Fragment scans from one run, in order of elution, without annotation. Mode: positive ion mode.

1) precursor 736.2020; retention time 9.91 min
mz,intensity
734.5668,61
679.4540,97
621.4150,68
563.3819,101
554.3743,53
525.3496,98
505.3378,116
496.8278,73
496.3315,185
468.3131,51
467.8087,59
467.3110,119
448.2966,52
447.2911,134
438.7925,97
438.2908,183
409.7690,67
409.2664,155
389.2519,130
380.2498,88
233.1774,66
186.1231,108
184.0729,999
175.1340,114
157.1229,80
157.1057,68
117.0911,131
115.0741,83

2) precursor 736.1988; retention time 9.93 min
mz,intensity
734.5653,85
679.4650,90
621.4233,143
563.3727,116
554.3731,67
525.3458,190
505.3340,124
496.8378,83
496.3287,227
495.3270,66
467.3104,183
447.2925,183
438.7864,118
438.2923,164
409.7700,86
409.2661,241
389.2484,125
380.2483,123
351.2235,100
313.2017,89
233.1729,106
186.1230,67
184.0730,999
175.1331,129
157.1200,78
117.0910,130
108.0867,67
99.0790,66

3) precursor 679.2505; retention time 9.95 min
mz,intensity
367.1404,32
366.1390,200
365.1356,999
365.0656,20
338.1072,100
337.1035,428

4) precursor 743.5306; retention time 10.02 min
mz,intensity
737.5051,705
680.4625,286
679.4660,596
621.4221,565
583.3867,629
563.3722,421
554.3736,497
525.8560,629
525.3533,546
506.3353,263
505.3328,762
496.8312,524
496.3293,729
467.8110,637
467.3086,852
447.2932,758
438.7891,389
438.2867,647
409.7648,517
409.2688,792
389.2520,595
380.2460,418
371.2386,278
186.1232,486
175.1328,608
157.1224,288
117.0905,999
99.0807,396

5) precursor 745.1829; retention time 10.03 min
mz,intensity
745.1817,999
738.5057,28
737.5045,64
679.4574,67
621.4193,60
612.4158,28
583.3915,28
563.3804,50
554.3738,46
525.3525,63
505.3337,64
496.8329,31
496.3230,76
467.8143,44
467.3078,74
447.2943,69
438.2903,77
409.7732,32
409.2692,80
389.2504,68
380.7467,27
380.2470,48
351.2276,30
186.1252,27
175.1320,42
117.0908,74
115.0760,32
99.0804,39

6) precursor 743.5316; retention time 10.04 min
mz,intensity
737.5002,632
679.4617,820
621.4191,601
612.4165,319
583.3962,375
563.3755,402
554.3765,770
525.3508,615
505.3362,659
496.8304,543
496.3318,890
467.8146,546
467.3112,999
447.2893,742
438.7869,419
438.2866,789
409.2680,861
389.2527,594
380.2498,469
359.0238,327
351.2226,461
299.0632,402
233.1766,463
186.1251,559
175.1344,670
157.1232,385
157.1044,436
117.0909,610

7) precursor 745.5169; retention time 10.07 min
mz,intensity
745.5170,999
743.5099,48
743.1793,45
742.8372,56
737.4993,113
679.4608,92
621.4163,89
563.3734,62
554.3730,74
525.8541,74
525.3512,110
505.3394,93
496.8309,49
496.3258,63
467.8084,56
467.3111,140
447.2939,104
438.7925,86
438.2867,93
409.2672,83
389.2490,60
380.7506,47
380.2475,69
351.2239,47
233.1747,69
175.1350,67
157.1064,61
117.0904,99

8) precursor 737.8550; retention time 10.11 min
mz,intensity
679.4565,506
621.4167,502
583.3945,306
563.3770,519
554.3748,469
525.3500,469
506.3389,248
505.3326,709
496.8325,320
496.3300,877
467.8125,401
467.3090,796
447.2888,908
438.7904,420
438.2905,975
409.7727,332
409.2681,830
389.2509,561
380.2479,440
351.2266,363
313.1987,339
233.1770,405
186.1237,280
184.0740,532
175.1327,713
157.1221,427
157.1046,279
117.0909,999

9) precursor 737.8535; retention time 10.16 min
mz,intensity
679.4596,432
621.4193,447
563.3778,561
554.8719,243
554.3714,397
525.8531,253
525.3514,429
505.3345,579
496.8335,360
496.3309,631
467.8102,234
467.3104,999
447.2925,755
438.7885,309
438.2885,854
409.7699,311
409.2659,634
389.2505,483
380.2467,450
351.2219,225
233.1752,417
186.1232,377
175.1330,542
157.1207,250
157.1021,332
117.0907,721
108.0857,278
99.0806,364

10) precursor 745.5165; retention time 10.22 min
mz,intensity
745.5142,999
743.5089,96
743.1726,112
742.8395,84
737.4984,99
679.4616,124
621.4162,82
583.3932,61
563.3780,70
554.8757,52
554.3724,70
525.3524,90
505.3327,71
496.8307,58
496.3297,108
467.8131,76
467.3093,138
447.2941,79
438.7911,86
438.2892,134
409.2693,70
389.2517,79
380.2451,85
351.2257,49
233.1751,46
186.1252,47
175.1325,68
117.0910,97

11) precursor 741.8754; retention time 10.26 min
mz,intensity
737.5040,735
679.4628,704
621.4175,610
583.3940,380
563.3764,610
554.3728,656
525.8538,540
525.3522,789
505.3324,799
497.3328,379
496.8324,487
496.3317,932
467.8131,475
467.3104,761
447.2937,868
438.7887,405
438.2874,934
409.7679,378
409.2684,999
389.2522,542
380.2455,542
371.2389,368
351.2253,374
313.2001,378
233.1726,379
186.1236,531
175.1328,522
117.0908,963

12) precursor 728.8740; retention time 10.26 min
mz,intensity
679.4565,326
621.4167,382
563.3762,370
505.3381,277
448.3015,140
447.2936,297
429.2781,106
389.2527,318
371.2360,103
313.1981,184
291.2179,189
233.1748,524
215.1495,144
206.1387,122
195.1470,203
186.1256,186
175.1331,825
166.1281,427
158.1253,96
157.1228,519
137.1068,570
118.0956,120
117.0902,999
115.0752,482
108.0863,982
99.0814,280
87.0450,269
81.0322,161

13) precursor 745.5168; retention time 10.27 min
mz,intensity
745.5156,999
738.5078,50
737.5039,128
679.4654,116
621.4158,83
583.3902,49
563.3785,86
554.8737,47
554.3734,59
525.3500,97
505.3329,95
496.8292,67
496.3318,146
467.8093,66
467.3066,122
447.2937,91
438.7933,56
438.2882,125
409.2672,131
389.2518,90
380.7504,55
380.2468,92
351.2262,52
186.1242,54
175.1337,90
117.0917,109
115.0753,52
99.0802,84

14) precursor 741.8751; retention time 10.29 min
mz,intensity
737.5035,526
679.4599,436
621.4196,522
583.8981,292
583.3915,327
563.3796,479
554.8759,301
554.3755,377
525.8500,361
525.3547,588
505.3348,617
496.8299,397
496.3316,723
467.8145,438
467.3116,999
447.2917,647
438.7931,669
438.2890,849
409.7682,524
409.2654,675
389.2491,466
380.7442,318
380.2469,677
186.1233,410
175.1334,598
157.1040,374
117.0914,819
115.0749,344

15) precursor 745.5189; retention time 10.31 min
mz,intensity
745.5158,999
737.5063,123
679.4631,95
621.4162,67
583.3954,45
563.3770,91
554.3722,80
525.8433,51
525.3554,109
505.3365,101
496.8383,43
496.3316,105
467.8096,73
467.3065,115
447.2932,131
438.7896,57
438.2917,149
409.7691,62
409.2689,127
389.2516,100
380.2463,101
351.2261,56
313.2006,53
233.1736,55
186.1216,67
175.1329,114
157.1047,51
117.0922,95

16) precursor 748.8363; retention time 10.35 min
mz,intensity
746.8471,25
746.5186,37
746.1855,200
745.8505,560
745.5149,844
745.1844,999
744.9929,32
744.8453,139
737.5033,35
680.4557,27
679.4492,27
621.4235,36
563.3682,24
505.3326,20
447.2897,22
389.2538,21
233.1749,27
232.1135,44
203.0937,34
175.1337,45
157.1202,34
155.0832,21
137.1076,21
117.0913,66
108.0863,25
99.0793,32
87.0442,21

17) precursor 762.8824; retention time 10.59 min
mz,intensity
737.4979,841
679.4544,611
622.4232,341
621.4177,844
583.8968,301
563.3734,524
525.8538,397
525.3512,264
505.3368,605
496.8281,444
496.3288,456
467.8189,323
467.3141,589
447.2980,999
438.2893,295
389.2533,478
380.2473,258
371.2404,273
351.2351,313
233.1103,239
232.1156,363
203.0911,354
186.1254,593
175.1331,987
157.1201,394
117.0910,776
115.0754,419
99.0799,673

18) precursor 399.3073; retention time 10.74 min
mz,intensity
399.3096,999
397.4214,166
397.2921,49
396.4220,302
341.3707,34
340.3605,38
130.1601,68
116.9692,35
115.9637,121
85.1036,37

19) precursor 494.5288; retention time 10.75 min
mz,intensity
494.5306,999
446.1499,23
426.8000,73
381.8016,104
363.7892,27
352.8202,23
336.8041,113
326.8196,33
319.8079,25
318.7920,79
309.8128,38
308.8064,29
307.8093,26
280.8696,25
270.2803,42
242.2500,45

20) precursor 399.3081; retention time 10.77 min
mz,intensity
399.3080,999
397.4224,92
396.4187,151
340.3560,43
163.0773,59
133.9757,55
116.9730,48
115.9636,72

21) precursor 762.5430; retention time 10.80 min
mz,intensity
737.5012,738
679.4612,628
621.4218,626
563.3737,496
525.8464,365
525.3555,400
505.3337,542
496.8348,362
496.3259,797
468.3138,375
467.3065,810
447.2943,531
438.7916,871
438.2870,982
429.2844,362
409.2668,601
380.2493,779
273.1901,410
233.1750,548
232.1151,414
203.0931,472
186.1256,672
175.1326,764
174.0716,731
157.1213,356
117.0905,999
108.0844,356
99.0807,564

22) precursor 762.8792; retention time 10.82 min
mz,intensity
737.5079,702
679.4571,518
621.4178,651
563.3781,673
525.3449,523
505.3257,354
496.8337,420
496.3327,694
467.3104,624
447.2955,567
438.7933,427
438.2880,668
409.2690,565
389.2498,471
380.2481,402
351.2242,356
261.1353,446
233.1752,408
232.1142,361
215.1427,302
204.0908,393
203.0947,596
186.1246,429
175.1333,771
155.0786,354
117.0908,999
115.0758,424
99.0821,449

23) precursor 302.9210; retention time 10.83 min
mz,intensity
253.9066,56
81.0513,73
80.0501,999

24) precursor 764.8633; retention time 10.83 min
mz,intensity
764.8661,999
762.5202,128
738.5034,97
737.5049,143
679.4598,130
621.4179,186
583.3975,116
563.3764,166
554.3704,133
525.8547,118
525.3544,192
505.3383,152
496.8288,147
496.3317,176
467.8032,119
467.3096,210
447.2932,200
438.2891,188
409.2693,173
389.2521,132
313.2009,95
203.0956,102
186.1236,98
175.1341,107
157.1223,105
117.0911,245
115.0756,98
99.0811,100

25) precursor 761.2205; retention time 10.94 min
mz,intensity
737.5017,575
679.4650,566
621.4189,550
612.4202,443
563.3851,498
554.3738,581
525.8554,459
525.3559,680
505.3337,697
496.8352,662
496.3273,885
467.8154,583
467.3120,922
447.2950,713
438.7894,607
438.2883,695
409.7663,473
409.2672,898
389.2542,652
380.2489,678
233.1741,550
232.1131,503
203.0932,459
186.1252,625
175.1331,894
157.1210,542
157.1049,398
117.0916,999

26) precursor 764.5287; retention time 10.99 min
mz,intensity
764.5282,999
737.5014,115
679.4549,146
621.4158,125
597.3171,53
583.3982,54
563.3774,81
554.3681,71
525.3513,85
505.3365,91
496.8293,81
496.3315,63
467.8050,66
467.3062,93
447.2934,166
438.2874,123
409.2669,109
389.2465,65
351.2278,74
342.2193,50
261.1346,61
233.1736,70
232.1147,81
203.0929,61
186.1248,58
175.1325,87
117.0915,79
99.0822,53

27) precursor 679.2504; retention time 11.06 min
mz,intensity
367.1381,23
366.1389,282
365.1357,999
338.1058,127
337.1050,444

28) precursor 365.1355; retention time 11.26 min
mz,intensity
365.1365,999
243.0979,59

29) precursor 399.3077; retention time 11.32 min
mz,intensity
399.3072,999
373.1899,38
353.6784,60
353.1825,73
352.6805,296
344.6656,37
271.1088,73
264.0998,58
248.0728,56
247.9299,33
191.1432,40
147.1179,76
135.9695,29
133.9747,44
117.9606,30
116.9702,32
115.9621,109

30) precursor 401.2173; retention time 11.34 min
mz,intensity
399.3072,999
399.2149,47
353.6798,155
353.1817,161
352.6770,323
345.6668,45
271.1123,81
264.1031,138
248.0757,94
191.1439,45
163.0805,50
149.9854,62
147.1206,43
133.9723,64
117.9614,86
116.9719,108
115.9634,232

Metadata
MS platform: maXis
Method: C18 RP-UPLC maXis Impact positive mode
Run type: blank
